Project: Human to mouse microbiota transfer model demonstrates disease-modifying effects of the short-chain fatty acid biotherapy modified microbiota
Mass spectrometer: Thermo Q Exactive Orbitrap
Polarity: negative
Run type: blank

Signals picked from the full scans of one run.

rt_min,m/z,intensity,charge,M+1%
15.37,354.8345,4.6e4,-,-
15.37,137.0242,3.5e4,-,-
15.39,159.0355,8.4e4,-,-
15.39,136.0504,5.5e4,-,-
15.40,407.8171,4.9e4,-,-
15.40,644.7426,4.2e4,-,-
15.42,488.7799,8.3e4,-,-
15.42,418.8120,8.1e4,-,-
15.44,532.7639,1.3e5,-,-
15.44,322.8710,7.8e4,-,-
15.44,288.8965,6.7e4,-,-
15.44,490.7759,4.5e4,-,-
15.44,307.8694,4.1e4,-,-
15.44,760.6651,4.0e4,-,-
15.44,151.0401,3.9e4,-,-
15.44,309.1715,3.6e4,-,-
15.44,280.9740,3.5e4,-,-
15.44,175.0096,3.5e4,-,-
15.44,660.7162,3.4e4,-,-
15.45,119.0300,6.2e4,-,-
15.45,444.7996,6.1e4,-,-
15.45,632.7137,6.0e4,-,-
15.45,404.8067,5.3e4,-,-
15.45,221.0359,4.4e4,-,-
15.45,440.8039,3.3e4,-,-
15.47,304.8600,1.3e5,-,-
15.47,588.7272,5.4e4,-,-
15.47,378.8308,4.2e4,-,-
15.47,572.7508,4.1e4,-,-
15.48,421.8196,6.0e4,-,-
15.48,313.8615,4.5e4,-,-
15.48,590.7253,4.0e4,-,-
15.48,465.7762,3.7e4,-,-
15.48,154.0508,3.5e4,-,-
15.48,255.9000,3.3e4,-,-
15.48,135.0450,3.2e4,-,-
15.50,368.8390,9.9e4,-,-
15.50,479.7809,7.5e4,1,35
15.50,471.7942,6.3e4,-,-
15.50,446.7954,4.9e4,-,-
15.50,521.7703,4.8e4,-,-
15.50,324.8564,4.6e4,-,-
15.50,415.8071,4.6e4,-,-
15.50,754.6499,4.3e4,-,-
15.50,574.7501,4.2e4,-,-
15.50,168.0501,3.7e4,-,-
15.51,384.8143,8.2e4,-,-
15.51,365.8287,7.4e4,-,-
15.51,496.7648,4.1e4,-,-
15.51,411.8240,3.4e4,-,-
15.53,548.7387,1.5e5,-,-
15.53,429.8059,7.7e4,-,-
15.53,468.7877,6.7e4,-,-
15.53,385.8260,6.4e4,-,-
15.53,554.7527,6.0e4,-,-
15.53,118.9631,3.5e4,-,-
15.55,320.8346,1.0e5,-,-
15.55,654.7013,7.9e4,-,-
15.55,526.7495,7.6e4,-,-
15.55,373.8157,6.6e4,-,-
15.55,393.8124,5.2e4,-,-
15.55,550.7358,4.0e4,-,-
15.55,288.0747,3.8e4,-,-
15.55,160.9721,3.3e4,-,-
15.56,129.0556,4.3e4,-,-
15.56,376.8240,4.3e4,-,-
15.58,388.8513,8.4e4,-,-
15.58,437.7937,5.7e4,-,-
15.58,454.7828,4.1e4,-,-
15.58,529.7593,3.9e4,-,-
15.59,401.7999,4.2e4,-,-
15.61,670.6758,7.5e4,-,-
15.62,445.7801,6.3e4,-,-
15.62,776.6369,5.6e4,-,-
15.62,450.7879,4.8e4,-,-
15.62,321.8470,4.3e4,-,-
15.62,138.8601,3.9e4,-,-
15.62,472.8353,3.7e4,-,-
15.62,472.8050,3.6e4,-,-
15.64,488.8087,5.2e4,-,-
15.64,366.8672,4.3e4,-,-
15.64,476.7732,4.1e4,-,-
15.66,482.7637,1.3e5,-,-
15.66,178.9340,9.1e4,-,-
15.66,537.7445,4.8e4,-,-
15.66,332.8428,4.7e4,-,-
15.66,431.7804,4.7e4,-,-
15.66,240.8851,4.4e4,-,-
15.66,138.9703,3.7e4,-,-
15.66,205.9167,3.5e4,-,-
15.67,504.7501,7.1e4,-,-
15.67,487.7688,6.9e4,-,-
15.67,682.6838,3.3e4,-,-
15.69,484.7627,7.7e4,-,-
15.69,504.7544,6.5e4,-,-
15.69,423.7938,5.0e4,-,-
15.69,510.7838,4.3e4,-,-
15.69,576.7181,4.3e4,-,-
15.70,495.7551,6.2e4,-,-
15.70,434.7859,6.0e4,-,-
